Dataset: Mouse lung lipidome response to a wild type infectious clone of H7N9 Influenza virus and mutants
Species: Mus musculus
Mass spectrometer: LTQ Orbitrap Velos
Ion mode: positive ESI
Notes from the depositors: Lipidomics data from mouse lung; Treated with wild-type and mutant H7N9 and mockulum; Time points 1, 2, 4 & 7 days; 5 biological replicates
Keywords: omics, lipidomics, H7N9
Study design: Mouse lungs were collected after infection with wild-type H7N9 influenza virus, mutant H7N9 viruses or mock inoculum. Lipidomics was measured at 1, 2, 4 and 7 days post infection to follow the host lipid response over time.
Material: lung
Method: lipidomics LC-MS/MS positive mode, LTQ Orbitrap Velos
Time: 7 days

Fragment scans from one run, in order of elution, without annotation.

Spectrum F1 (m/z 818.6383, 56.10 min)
peaks <- data.frame(mzs = c(760.6440, 677.6143, 633.7050, 184.0621),
  intensities = c(100, 28, 10, 9))

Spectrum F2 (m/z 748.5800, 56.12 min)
peaks <- data.frame(mzs = c(183.9850, 364.2137, 385.2341, 705.4904, 730.5431, 607.5521, 650.5453),
  intensities = c(100, 64, 26, 12, 11, 8, 7))

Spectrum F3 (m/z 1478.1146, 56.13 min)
peaks <- data.frame(mzs = c(744.6720, 718.6023, 734.6660, 760.6854, 732.7516, 743.7772, 745.5959, 1419.3176, 774.7629, 758.5070, 719.2441, 736.5815, 900.8851, 692.5639),
  intensities = c(100, 56, 43, 39, 31, 21, 11, 11, 10, 10, 10, 8, 7, 7))

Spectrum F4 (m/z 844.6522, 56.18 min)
peaks <- data.frame(mzs = c(703.5999, 659.5854, 183.9719, 826.6796, 785.6276, 786.6411, 784.5447, 588.3683, 827.6223, 801.6919, 808.3019, 562.3120),
  intensities = c(100, 96, 33, 25, 24, 20, 16, 8, 7, 6, 5, 4))

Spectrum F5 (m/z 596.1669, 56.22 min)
peaks <- data.frame(mzs = c(355.0699, 285.0097, 221.0843, 299.0618, 149.0449, 281.0512, 239.0948, 400.9849, 266.9990, 418.9955, 344.9762, 415.0368, 167.0554, 225.0429),
  intensities = c(100, 56, 37, 26, 25, 20, 18, 17, 10, 9, 9, 9, 5, 4))

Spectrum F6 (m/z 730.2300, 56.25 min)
peaks <- data.frame(mzs = c(681.2224, 184.0330, 589.7181, 309.3274, 588.6799, 670.5182, 255.2122, 653.3044, 237.0458, 712.6704, 711.8295, 631.6631, 632.6206, 713.6385),
  intensities = c(100, 80, 53, 31, 30, 25, 18, 16, 15, 14, 12, 11, 11, 6))

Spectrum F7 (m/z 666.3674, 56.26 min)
peaks <- data.frame(mzs = c(621.3099, 509.1848, 184.0732, 565.2482, 335.1768, 453.1224, 279.1144, 433.1539, 283.2635, 271.2058, 309.2787, 223.0518, 311.2950),
  intensities = c(100, 40, 13, 12, 10, 8, 8, 7, 7, 6, 6, 5, 4))

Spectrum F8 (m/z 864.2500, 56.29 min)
peaks <- data.frame(mzs = c(782.6372, 355.0673, 429.1465, 184.0619, 815.3376, 445.1417, 371.1557, 447.0840, 431.1960, 357.0802, 829.1544, 341.0909, 577.2259, 814.6832),
  intensities = c(100, 89, 60, 60, 56, 54, 44, 43, 37, 33, 31, 29, 28, 24))

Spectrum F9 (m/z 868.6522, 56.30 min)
peaks <- data.frame(mzs = c(810.6858, 683.7017, 808.8939, 850.7961, 809.6677, 783.6858, 584.3859, 819.0787, 685.6179, 627.5865, 581.1921, 669.8759, 490.6546, 447.0851),
  intensities = c(100, 45, 26, 21, 17, 12, 12, 10, 8, 6, 6, 6, 5, 5))

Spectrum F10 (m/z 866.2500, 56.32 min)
peaks <- data.frame(mzs = c(817.2430, 681.6669, 831.2402, 848.6422, 357.1221, 373.1391, 816.3881, 355.0657, 784.7178, 431.1718, 446.3137, 281.0695, 429.1414, 447.1549),
  intensities = c(100, 51, 38, 37, 35, 33, 33, 28, 27, 26, 20, 20, 18, 18))

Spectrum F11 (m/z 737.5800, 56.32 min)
peaks <- data.frame(mzs = c(184.0732, 185.0769, 186.0777),
  intensities = c(100, 36, 27))

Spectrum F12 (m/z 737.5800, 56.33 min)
peaks <- data.frame(mzs = c(183.9950, 184.9974, 186.0029, 187.0016),
  intensities = c(100, 45, 30, 5))

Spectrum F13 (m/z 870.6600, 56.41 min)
peaks <- data.frame(mzs = c(685.6179, 729.7153, 852.5796, 811.6248, 184.0050, 812.6724, 810.3964, 788.5204, 853.8400, 305.9206, 629.6512, 783.6061, 614.1824, 307.2797),
  intensities = c(100, 83, 72, 53, 41, 36, 29, 26, 18, 18, 16, 15, 10, 10))

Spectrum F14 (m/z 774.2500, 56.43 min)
peaks <- data.frame(mzs = c(731.5312, 445.0814, 649.5351, 371.0576, 355.0499, 390.2603, 650.5565, 429.0590, 633.5679, 651.5768, 730.7584, 519.1079, 184.0127, 281.0225),
  intensities = c(100, 41, 38, 35, 23, 23, 21, 17, 14, 11, 11, 10, 9, 9))

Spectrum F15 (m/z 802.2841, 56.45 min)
peaks <- data.frame(mzs = c(390.2454, 784.6516, 184.0270, 742.4506, 743.5236, 416.2910, 445.1006, 744.6268, 413.3260, 355.0670, 371.1722, 429.0299, 297.0499, 783.7896),
  intensities = c(100, 94, 69, 67, 66, 58, 54, 46, 43, 40, 40, 29, 24, 23))

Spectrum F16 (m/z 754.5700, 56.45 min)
peaks <- data.frame(mzs = c(390.3088, 391.3115, 571.4688, 389.3052, 146.9818, 695.4473, 549.4850, 365.2644, 364.2613, 184.0733, 366.2679, 267.2879, 266.2842, 695.5505),
  intensities = c(100, 75, 57, 49, 49, 22, 19, 16, 15, 14, 9, 8, 8, 7))

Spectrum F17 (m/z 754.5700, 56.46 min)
peaks <- data.frame(mzs = c(365.2829, 364.2944, 366.2549, 390.3255, 736.6088, 391.3193, 695.5510, 613.6207, 389.3342, 571.4934),
  intensities = c(100, 79, 49, 45, 39, 35, 35, 24, 21, 4))

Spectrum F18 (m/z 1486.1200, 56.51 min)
peaks <- data.frame(mzs = c(735.9311, 1232.0378, 768.7521, 737.8603, 757.6208, 765.7957, 758.7585, 720.6617, 763.7513, 859.7979, 736.6892, 734.4377, 1010.0239, 741.6654),
  intensities = c(100, 82, 68, 43, 42, 40, 39, 33, 28, 28, 27, 26, 24, 23))

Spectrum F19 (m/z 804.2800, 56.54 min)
peaks <- data.frame(mzs = c(745.5007, 663.5968, 183.9949, 785.7521, 786.6505, 744.5563, 761.5851, 619.5881, 621.5732, 605.5767, 391.2719, 390.3172, 759.8088, 746.7190),
  intensities = c(100, 71, 58, 28, 28, 22, 20, 19, 17, 15, 13, 13, 12, 11))

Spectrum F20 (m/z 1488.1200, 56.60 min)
peaks <- data.frame(mzs = c(754.6504, 782.7262, 953.7338, 786.8680, 1410.2102, 768.9614, 1233.9167, 1429.0122, 1322.3668, 745.6420, 884.8566, 753.8394, 697.6685, 1205.4904),
  intensities = c(100, 54, 33, 29, 22, 19, 18, 17, 17, 16, 15, 14, 14, 14))

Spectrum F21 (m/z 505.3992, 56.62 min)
peaks <- data.frame(mzs = c(447.2852, 149.0450, 184.0731, 404.2112, 111.1168, 400.9842, 123.1167, 124.9996, 429.3322, 192.1422, 203.9684, 225.0997, 115.1063),
  intensities = c(100, 78, 78, 51, 44, 43, 36, 28, 27, 27, 26, 26, 26))

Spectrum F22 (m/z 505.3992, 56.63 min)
peaks <- data.frame(mzs = c(487.4262, 460.3675, 447.3124, 417.1609, 489.1433, 488.3703, 281.1348, 445.3413, 283.0927, 407.3278, 284.1794, 442.3658, 364.2682, 223.1394),
  intensities = c(100, 65, 45, 34, 32, 28, 24, 22, 16, 15, 11, 10, 9, 9))

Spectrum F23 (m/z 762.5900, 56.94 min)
peaks <- data.frame(mzs = c(184.0182, 185.0157, 186.0183),
  intensities = c(100, 28, 11))

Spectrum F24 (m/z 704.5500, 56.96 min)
peaks <- data.frame(mzs = c(365.3057, 364.2986, 366.2753, 686.5771, 340.3236, 341.3438, 391.3100, 339.3080, 392.3244, 390.3043, 184.0350),
  intensities = c(100, 68, 59, 40, 26, 19, 18, 15, 13, 11, 8))

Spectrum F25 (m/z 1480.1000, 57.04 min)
peaks <- data.frame(mzs = c(184.0733, 1243.8485, 125.0004, 1298.5376, 1262.3401, 185.0777, 1262.6798, 1210.1976, 1427.3654, 197.9099, 825.7355, 784.4899, 272.8988, 182.9160),
  intensities = c(100, 14, 10, 9, 7, 7, 7, 6, 6, 6, 5, 5, 5, 5))

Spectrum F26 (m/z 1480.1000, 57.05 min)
peaks <- data.frame(mzs = c(756.5686, 746.7108, 760.5731, 734.7202, 748.6558, 761.8008, 697.5082, 719.7249, 918.9241, 762.5570, 732.4594, 745.9354, 917.8727, 735.7216),
  intensities = c(100, 81, 76, 75, 63, 56, 52, 47, 36, 34, 30, 30, 30, 30))

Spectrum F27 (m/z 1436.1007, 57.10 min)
peaks <- data.frame(mzs = c(718.7076, 1032.3204, 746.7265, 1406.0044, 1163.9869, 1289.9115, 732.8461, 1392.5009, 1312.8784, 650.7068, 679.7491, 905.8116, 885.5356, 1377.2733),
  intensities = c(100, 15, 14, 12, 11, 11, 9, 9, 8, 8, 8, 7, 7, 6))

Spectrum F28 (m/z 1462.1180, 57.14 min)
peaks <- data.frame(mzs = c(756.4192, 917.7238, 911.8751, 746.8977, 757.6958, 1175.8177, 989.9777, 1138.8807, 732.5333, 728.6075, 730.7791, 901.8497, 744.5476, 1444.8341),
  intensities = c(100, 62, 47, 45, 39, 38, 37, 31, 26, 25, 22, 21, 21, 19))

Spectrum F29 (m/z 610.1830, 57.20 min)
peaks <- data.frame(mzs = c(285.0100, 355.0703, 221.0846, 149.0450, 299.0622, 281.0517, 400.9854, 239.0952, 266.9993, 344.9769, 418.9960, 167.0555, 415.0372, 225.0431),
  intensities = c(100, 97, 59, 48, 44, 36, 28, 28, 18, 16, 16, 10, 8, 8))

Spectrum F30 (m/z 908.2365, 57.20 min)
peaks <- data.frame(mzs = c(355.0696, 285.0097, 359.0286, 299.0617, 341.0179, 281.0513, 305.9803, 149.0448, 223.0636, 225.0424, 266.9985, 429.0891),
  intensities = c(100, 48, 41, 31, 27, 25, 19, 13, 12, 10, 8, 7))

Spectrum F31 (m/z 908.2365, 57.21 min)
peaks <- data.frame(mzs = c(445.1327, 371.0830, 355.0707, 429.0934, 341.0178, 281.0549, 519.0975, 266.9927, 503.1266, 521.2150, 297.0332, 250.9632, 890.6550, 324.9808),
  intensities = c(100, 85, 63, 63, 49, 44, 24, 21, 14, 10, 7, 6, 6, 5))

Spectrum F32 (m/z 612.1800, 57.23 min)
peaks <- data.frame(mzs = c(357.0676, 355.0698, 356.0705, 221.0841, 285.0095, 149.0448, 287.0066, 299.0617, 239.0949, 402.9825, 301.0589, 281.0512, 223.0806, 417.0346),
  intensities = c(100, 65, 43, 32, 28, 26, 22, 17, 16, 16, 14, 13, 12, 12))

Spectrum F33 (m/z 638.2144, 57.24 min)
peaks <- data.frame(mzs = c(519.1002, 621.3047, 581.2756, 429.0571, 620.6480, 582.2877, 355.0714, 283.2417, 619.6516, 309.2693, 284.2834, 371.1053, 503.1817, 593.5360),
  intensities = c(100, 54, 48, 41, 31, 31, 22, 13, 10, 10, 8, 7, 7, 7))

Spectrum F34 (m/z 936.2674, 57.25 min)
peaks <- data.frame(mzs = c(729.2542, 355.0992, 445.1451, 429.1675, 875.7045, 918.7511, 639.2210, 341.0500, 917.9583, 280.9933, 266.9725, 371.0887, 753.9264, 519.2352),
  intensities = c(100, 88, 70, 61, 56, 54, 50, 49, 48, 40, 37, 37, 35, 31))

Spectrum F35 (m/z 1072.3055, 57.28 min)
peaks <- data.frame(mzs = c(1038.2059, 355.1248, 430.2137, 356.1459, 504.1817, 429.1400, 1037.1584, 281.1439, 503.1897, 371.1753, 578.3569, 341.0682, 445.1168, 342.1082),
  intensities = c(100, 36, 19, 18, 17, 16, 13, 12, 10, 8, 7, 6, 6, 5))

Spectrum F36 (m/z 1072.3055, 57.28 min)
peaks <- data.frame(mzs = c(1037.2532, 355.0566, 429.0549, 503.1665, 1036.4321, 281.0720, 371.1261, 445.0856, 341.0425, 577.0773, 519.1495, 1021.3391),
  intensities = c(100, 56, 39, 37, 25, 21, 17, 15, 13, 12, 5, 4))

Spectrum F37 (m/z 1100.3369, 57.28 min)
peaks <- data.frame(mzs = c(355.0546, 429.1348, 1038.2925, 430.1535, 356.0492, 281.1228, 504.1191, 503.1898, 371.1854, 445.1707, 341.0336, 372.1365, 1037.5715, 577.1766),
  intensities = c(100, 59, 51, 38, 38, 37, 37, 26, 23, 21, 21, 21, 11, 11))

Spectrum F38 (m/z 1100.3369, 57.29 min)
peaks <- data.frame(mzs = c(355.0840, 429.1229, 503.1478, 1037.1903, 445.2203, 280.9999, 341.0656, 371.0835, 267.0781, 577.0259, 519.1752, 1035.7327, 415.0660, 251.0301),
  intensities = c(100, 71, 50, 47, 32, 30, 29, 20, 17, 12, 8, 7, 6, 6))

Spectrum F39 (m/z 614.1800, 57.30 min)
peaks <- data.frame(mzs = c(357.0678, 359.0659, 287.0068, 358.0680, 149.0448, 221.0841, 223.0808, 356.0704, 301.0587, 285.0097, 283.0485, 355.0698, 151.0415, 404.9804),
  intensities = c(100, 64, 52, 52, 32, 30, 29, 28, 25, 22, 22, 21, 18, 16))

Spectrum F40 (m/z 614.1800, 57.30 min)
peaks <- data.frame(mzs = c(357.0406, 359.0214, 358.0211, 356.0626, 355.0622, 581.1082, 373.0625, 282.9948, 597.1160, 375.0489, 223.0386),
  intensities = c(100, 65, 50, 28, 20, 9, 6, 6, 6, 4, 4))

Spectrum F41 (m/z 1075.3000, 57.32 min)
peaks <- data.frame(mzs = c(1040.2583, 1039.4415, 355.1316, 430.0743, 429.2311, 504.1818, 505.2176, 431.1660, 356.1499, 371.2571, 503.2692, 432.1568, 372.1730, 281.0903),
  intensities = c(100, 25, 19, 11, 9, 8, 7, 7, 7, 7, 7, 7, 7, 7))

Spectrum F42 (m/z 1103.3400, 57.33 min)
peaks <- data.frame(mzs = c(355.1485, 356.0983, 1040.3315, 503.1914, 357.0609, 431.1094, 430.1253, 282.0696, 281.0400, 429.1724, 283.0146, 596.3195, 372.1531, 579.2173),
  intensities = c(100, 75, 68, 60, 59, 57, 47, 40, 39, 37, 35, 31, 31, 28))

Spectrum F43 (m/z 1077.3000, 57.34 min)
peaks <- data.frame(mzs = c(1077.3051, 1042.1716, 357.0522, 355.0608, 356.1140, 506.1994, 1040.9092, 431.0502, 432.0770, 505.1854, 358.1207, 430.0591, 580.2484, 507.1220),
  intensities = c(100, 23, 3, 2, 2, 2, 2, 2, 2, 2, 2, 2, 1, 1))

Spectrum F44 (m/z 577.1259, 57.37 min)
peaks <- data.frame(mzs = c(221.0196, 355.0582, 415.0815, 281.0443, 489.1231, 265.2724, 559.5541, 558.5779, 295.1487, 532.6090, 299.1177, 401.1028, 341.2184),
  intensities = c(100, 95, 69, 47, 36, 14, 10, 8, 7, 5, 5, 4, 4))

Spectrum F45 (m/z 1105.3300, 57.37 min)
peaks <- data.frame(mzs = c(1042.3789, 357.0714, 431.1252, 447.3120, 506.0900, 355.1329, 505.0407, 432.1247, 283.1292, 371.2294, 342.0552, 359.2014, 268.9963, 281.0830),
  intensities = c(100, 88, 65, 52, 52, 52, 48, 44, 42, 32, 30, 29, 29, 26))

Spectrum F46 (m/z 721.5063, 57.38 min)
peaks <- data.frame(mzs = c(184.0731, 185.0768, 186.0775),
  intensities = c(100, 30, 19))

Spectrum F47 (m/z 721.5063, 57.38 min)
peaks <- data.frame(mzs = c(184.0323, 185.0370, 186.0264, 580.6373, 479.4310),
  intensities = c(100, 34, 25, 6, 4))

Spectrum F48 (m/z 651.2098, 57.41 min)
peaks <- data.frame(mzs = c(633.6530, 341.3069, 595.3037, 632.7775, 184.0261, 339.3715, 588.6008, 197.1651, 429.0890, 371.3395, 377.3921, 263.0725, 267.1754, 183.0786),
  intensities = c(100, 89, 77, 69, 65, 38, 38, 33, 32, 31, 30, 26, 23, 21))

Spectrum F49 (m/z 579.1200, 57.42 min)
peaks <- data.frame(mzs = c(357.0796, 221.0134, 417.0457, 222.9987, 491.1045, 355.0766, 356.0834, 222.0435, 283.0541, 563.0867, 415.1248, 281.0974, 416.1440, 475.0979),
  intensities = c(100, 83, 77, 58, 50, 44, 36, 29, 25, 21, 20, 19, 17, 16))

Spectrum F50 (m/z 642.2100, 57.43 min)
peaks <- data.frame(mzs = c(355.3001, 356.2356, 579.3317, 624.5892, 625.3638, 253.1321, 566.3815, 597.2582, 357.1317, 607.3496, 281.2626, 297.3195, 209.0488, 177.0287),
  intensities = c(100, 41, 40, 39, 27, 25, 16, 15, 14, 13, 12, 12, 12, 11))

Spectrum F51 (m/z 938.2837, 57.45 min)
peaks <- data.frame(mzs = c(429.1170, 889.2224, 355.1225, 903.2817, 371.1222, 938.2734, 445.1868, 341.0496, 519.1211, 651.0739, 267.0910, 503.2141, 873.3832, 887.9418),
  intensities = c(100, 46, 40, 39, 22, 15, 15, 14, 9, 7, 7, 7, 6, 6))

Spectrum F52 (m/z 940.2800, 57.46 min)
peaks <- data.frame(mzs = c(891.3708, 430.1248, 355.0928, 905.2882, 653.1790, 429.2859, 356.0466, 521.1664, 431.0888, 519.2067, 520.1154, 890.6982, 373.2131, 882.7407),
  intensities = c(100, 32, 28, 27, 26, 25, 20, 20, 17, 15, 13, 12, 10, 10))

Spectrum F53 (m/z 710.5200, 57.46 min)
peaks <- data.frame(mzs = c(553.3348, 609.3973, 497.2719, 552.3315, 496.2690, 292.3000, 608.3942, 665.4596, 495.2662, 551.3290, 266.2838),
  intensities = c(100, 65, 62, 59, 54, 28, 23, 16, 12, 7, 5))

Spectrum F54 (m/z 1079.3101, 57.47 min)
peaks <- data.frame(mzs = c(612.1714, 1064.2291),
  intensities = c(100, 94))

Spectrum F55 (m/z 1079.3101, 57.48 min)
peaks <- data.frame(mzs = c(1044.3317),
  intensities = c(100))

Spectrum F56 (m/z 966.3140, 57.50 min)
peaks <- data.frame(mzs = c(429.0687, 355.0446, 889.2166, 445.0454, 340.9496, 281.0612, 371.1169, 503.0806, 888.5936, 903.1134, 519.1877, 267.0278, 577.0956, 651.1614),
  intensities = c(100, 59, 36, 15, 14, 14, 13, 12, 9, 9, 8, 7, 6, 5))

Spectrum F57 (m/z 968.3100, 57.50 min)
peaks <- data.frame(mzs = c(429.2223, 891.2930, 431.1534, 430.0790, 355.1035, 357.1469, 905.3940, 355.9618, 447.2320, 504.9849, 341.1344, 371.1826, 520.5300, 890.6471),
  intensities = c(100, 99, 83, 66, 57, 26, 25, 24, 18, 18, 18, 17, 16, 16))

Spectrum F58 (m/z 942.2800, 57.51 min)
peaks <- data.frame(mzs = c(893.2129, 907.2966, 433.1482, 447.1486, 431.1700, 355.0222, 356.1318, 373.0532, 357.1659, 267.0910, 507.2312, 342.9355, 429.1524, 430.1936),
  intensities = c(100, 86, 33, 26, 24, 20, 19, 17, 16, 16, 14, 14, 13, 11))

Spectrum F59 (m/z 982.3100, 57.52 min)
peaks <- data.frame(mzs = c(429.1970, 964.8584, 641.8115, 938.1962, 371.1233, 922.7594, 549.3904, 355.3199, 558.3162, 740.8612, 963.9233, 947.3372, 638.1256, 503.1144),
  intensities = c(100, 100, 85, 78, 73, 62, 58, 57, 54, 47, 47, 45, 44, 42))

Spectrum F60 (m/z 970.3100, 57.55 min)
peaks <- data.frame(mzs = c(893.2266, 431.0552, 430.0978, 907.2296, 432.2159, 355.0715, 355.9630, 357.0844, 373.2037, 340.7914, 429.4368, 448.1458, 449.1639, 581.1075),
  intensities = c(100, 86, 59, 58, 51, 40, 38, 37, 29, 25, 24, 21, 15, 14))

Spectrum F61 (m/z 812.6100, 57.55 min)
peaks <- data.frame(mzs = c(184.0319, 627.5763, 184.9476),
  intensities = c(100, 20, 11))

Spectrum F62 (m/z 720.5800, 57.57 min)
peaks <- data.frame(mzs = c(183.9944, 185.0056, 579.5383, 185.9852),
  intensities = c(100, 26, 12, 12))

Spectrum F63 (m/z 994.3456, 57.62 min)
peaks <- data.frame(mzs = c(976.5671, 934.3114, 787.1613, 935.0938, 741.6310, 832.6835, 829.3362, 849.0869, 427.2094, 399.3423, 859.7944, 815.3442, 938.0110, 801.3884),
  intensities = c(100, 33, 31, 27, 26, 26, 24, 21, 19, 19, 19, 17, 16, 16))

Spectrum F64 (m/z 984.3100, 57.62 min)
peaks <- data.frame(mzs = c(923.9351, 967.0857, 955.7968, 505.0966, 715.3329, 237.1840, 280.9554, 644.7579, 625.0037, 514.3530, 876.1219, 361.2696, 922.1196, 949.2577),
  intensities = c(100, 82, 79, 74, 73, 67, 59, 58, 56, 56, 56, 55, 53, 53))

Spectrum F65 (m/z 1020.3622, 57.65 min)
peaks <- data.frame(mzs = c(958.0480, 1003.0073, 704.5254, 1002.1270, 961.1260, 984.6479, 1003.9938, 960.5244, 954.6134, 627.5128, 926.6119, 839.7775, 791.7584, 946.2888),
  intensities = c(100, 76, 66, 62, 58, 55, 55, 54, 53, 50, 43, 41, 36, 36))

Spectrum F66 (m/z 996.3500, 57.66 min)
peaks <- data.frame(mzs = c(978.9448, 756.6118, 428.2656, 689.7794, 400.2402, 897.8087, 657.7189, 856.8040, 429.2138, 933.9009, 624.2096, 621.2119, 715.4144, 911.8152),
  intensities = c(100, 75, 49, 48, 41, 40, 40, 36, 35, 34, 33, 31, 31, 31))

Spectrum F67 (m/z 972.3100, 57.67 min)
peaks <- data.frame(mzs = c(895.2317, 433.1462, 431.1120, 430.1425, 357.9885, 357.1981, 373.2071, 432.1662, 909.2419, 343.0316, 434.1551, 375.1119, 355.0552, 344.0857),
  intensities = c(100, 99, 81, 47, 46, 45, 42, 38, 37, 35, 34, 32, 31, 24))

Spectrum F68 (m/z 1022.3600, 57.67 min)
peaks <- data.frame(mzs = c(713.1935, 1004.6802, 625.4047, 696.2657, 963.7548, 933.7946, 840.7087, 736.6398, 396.1888, 282.0981, 905.1774, 716.5237, 739.3516, 1003.9760),
  intensities = c(100, 94, 92, 63, 62, 60, 58, 58, 56, 56, 55, 52, 52, 51))

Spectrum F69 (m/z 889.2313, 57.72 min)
peaks <- data.frame(mzs = c(183.9785, 870.9248, 828.4785, 829.5789, 871.9459, 704.5806, 742.2090, 654.1962, 503.2371, 830.5923, 844.0948, 703.6930, 564.2125, 852.9753),
  intensities = c(100, 40, 18, 17, 17, 15, 11, 11, 10, 10, 9, 9, 8, 8))

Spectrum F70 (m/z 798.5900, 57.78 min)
peaks <- data.frame(mzs = c(657.5944, 755.5303, 183.9952, 656.6581, 655.6178, 798.5930, 739.5475, 738.5671, 658.3777, 675.5590),
  intensities = c(100, 38, 17, 16, 8, 7, 6, 5, 5, 4))

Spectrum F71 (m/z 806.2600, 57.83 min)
peaks <- data.frame(mzs = c(237.0793, 238.0800, 239.0758, 184.0733, 311.0980),
  intensities = c(100, 26, 25, 9, 6))

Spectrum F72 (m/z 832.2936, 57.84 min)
peaks <- data.frame(mzs = c(649.5154, 184.0732, 146.9818, 237.0789, 627.5319, 773.5078, 355.0679, 341.3051, 648.5645, 221.0837),
  intensities = c(100, 58, 42, 23, 14, 12, 9, 8, 8, 5))

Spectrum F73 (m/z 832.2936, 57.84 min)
peaks <- data.frame(mzs = c(773.5304, 755.2020, 649.6483, 772.7286, 647.6105, 355.0532, 814.6522, 184.0449),
  intensities = c(100, 21, 16, 15, 7, 6, 5, 5))

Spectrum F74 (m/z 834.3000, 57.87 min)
peaks <- data.frame(mzs = c(184.0732, 651.5307, 146.9818, 629.5489, 355.0698, 775.5231, 650.5150, 207.9977),
  intensities = c(100, 28, 26, 11, 7, 5, 5, 4))

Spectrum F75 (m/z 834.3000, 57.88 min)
peaks <- data.frame(mzs = c(775.5782, 774.6161, 651.6141, 757.1403, 355.0639, 184.0235, 371.1500, 445.1063, 649.5133, 429.0531),
  intensities = c(100, 28, 15, 11, 10, 9, 8, 7, 6, 6))

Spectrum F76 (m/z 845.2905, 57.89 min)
peaks <- data.frame(mzs = c(785.6278, 801.6366, 786.5710, 802.6880, 704.5815, 827.7664, 660.7387, 826.7268, 184.0642, 703.7039, 800.0406, 721.8237, 564.1770, 596.0811),
  intensities = c(100, 71, 55, 48, 47, 45, 34, 33, 18, 17, 17, 12, 12, 12))

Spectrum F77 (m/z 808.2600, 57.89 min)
peaks <- data.frame(mzs = c(237.0793, 239.0759, 238.0797, 184.0733, 625.5162, 146.9819, 240.0772, 603.5336, 313.0960, 241.0721, 311.0980, 749.5110, 312.0985),
  intensities = c(100, 65, 45, 43, 24, 24, 12, 11, 7, 6, 4, 4, 4))

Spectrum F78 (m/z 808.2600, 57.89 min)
peaks <- data.frame(mzs = c(759.2555, 749.5758, 758.5376, 237.0756, 239.0405, 238.0652, 625.6392),
  intensities = c(100, 30, 12, 8, 8, 5, 5))

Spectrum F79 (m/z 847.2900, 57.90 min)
peaks <- data.frame(mzs = c(706.7126, 787.5790, 184.0782, 788.5117, 705.6648, 828.8580, 478.4697, 664.6562, 801.8947, 729.8547, 663.5411, 830.7977, 680.5609, 790.5746),
  intensities = c(100, 74, 47, 46, 22, 14, 11, 10, 8, 6, 6, 6, 6, 5))

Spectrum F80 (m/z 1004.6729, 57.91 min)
peaks <- data.frame(mzs = c(948.6035, 786.5114, 219.1493, 550.3574, 834.5433, 384.2532, 892.5170, 986.6587, 730.5565, 568.3483, 494.2531, 820.6194, 752.4589, 640.3152),
  intensities = c(100, 39, 31, 26, 18, 17, 14, 13, 13, 12, 11, 10, 9, 9))

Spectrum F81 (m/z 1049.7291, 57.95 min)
peaks <- data.frame(mzs = c(1004.7593, 550.3296, 768.5082, 986.6891, 986.0482, 1031.9263, 767.6359, 494.2125),
  intensities = c(100, 63, 32, 18, 11, 9, 9, 4))

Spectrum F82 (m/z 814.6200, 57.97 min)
peaks <- data.frame(mzs = c(184.0020, 184.9782, 771.5292, 185.9837, 673.5425),
  intensities = c(100, 21, 6, 6, 5))

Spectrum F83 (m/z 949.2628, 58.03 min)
peaks <- data.frame(mzs = c(931.8345, 931.0077, 890.6892, 809.7577, 889.5341, 725.8748, 932.7369, 867.7516, 825.3386, 680.7224, 728.2178, 768.0295, 893.6608, 917.6556),
  intensities = c(100, 68, 51, 49, 48, 38, 37, 31, 31, 29, 29, 28, 23, 23))

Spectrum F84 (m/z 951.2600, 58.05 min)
peaks <- data.frame(mzs = c(890.8329, 751.9980, 891.8036, 638.4132, 932.8962, 642.8779, 777.3662, 564.1709, 338.3303, 880.5217, 934.9968, 626.1292, 412.0754, 627.7053),
  intensities = c(100, 95, 85, 83, 73, 66, 62, 56, 54, 53, 52, 51, 45, 43))

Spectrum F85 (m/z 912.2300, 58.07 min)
peaks <- data.frame(mzs = c(357.0677, 355.0699, 356.0705, 285.0095, 361.0265, 358.0695, 287.0067, 283.0494, 281.0497, 301.0598, 299.0609, 359.0374, 343.0154, 341.0193),
  intensities = c(100, 82, 65, 44, 43, 41, 39, 38, 29, 28, 24, 23, 21, 19))

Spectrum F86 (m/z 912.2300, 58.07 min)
peaks <- data.frame(mzs = c(447.1668, 373.0714, 357.1068, 449.1104, 431.1806, 371.0758, 283.0677, 343.0323, 446.1292, 521.2660, 280.9771, 355.9799, 355.0960, 374.0217),
  intensities = c(100, 80, 77, 67, 64, 64, 57, 54, 49, 47, 46, 45, 40, 40))

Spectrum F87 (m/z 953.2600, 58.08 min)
peaks <- data.frame(mzs = c(935.9813, 712.2024, 890.0618, 909.9478, 836.6448, 469.2547, 893.1538, 431.5043, 893.7894, 547.7615, 281.2003, 752.6522, 593.3720, 852.0808),
  intensities = c(100, 63, 40, 37, 35, 35, 31, 31, 27, 26, 26, 25, 23, 21))

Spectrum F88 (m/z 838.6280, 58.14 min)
peaks <- data.frame(mzs = c(184.0246, 653.6069, 778.5961, 184.9890, 756.7067, 779.6676),
  intensities = c(100, 52, 12, 7, 6, 5))

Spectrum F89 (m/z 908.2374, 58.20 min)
peaks <- data.frame(mzs = c(355.0696, 285.0095, 359.0284, 299.0616, 341.0177, 281.0510, 223.0630, 225.0430, 149.0448, 429.0893, 266.9990),
  intensities = c(100, 40, 37, 34, 30, 27, 16, 13, 11, 10, 8))

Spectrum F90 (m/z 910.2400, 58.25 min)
peaks <- data.frame(mzs = c(355.0695, 357.0673, 285.0095, 359.0284, 356.0703, 299.0615, 281.0512, 341.0172, 361.0253, 223.0627, 149.0447, 225.0425, 301.0602, 287.0068),
  intensities = c(100, 53, 49, 48, 47, 41, 29, 26, 26, 24, 20, 18, 17, 15))

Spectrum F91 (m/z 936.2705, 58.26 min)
peaks <- data.frame(mzs = c(371.1810, 429.1443, 355.1867, 445.1270, 281.1137, 341.0904, 519.2643, 918.3534, 223.0444, 207.0293, 506.5421, 859.6234, 491.1923, 281.7500),
  intensities = c(100, 90, 87, 77, 69, 46, 38, 36, 21, 21, 15, 13, 13, 12))
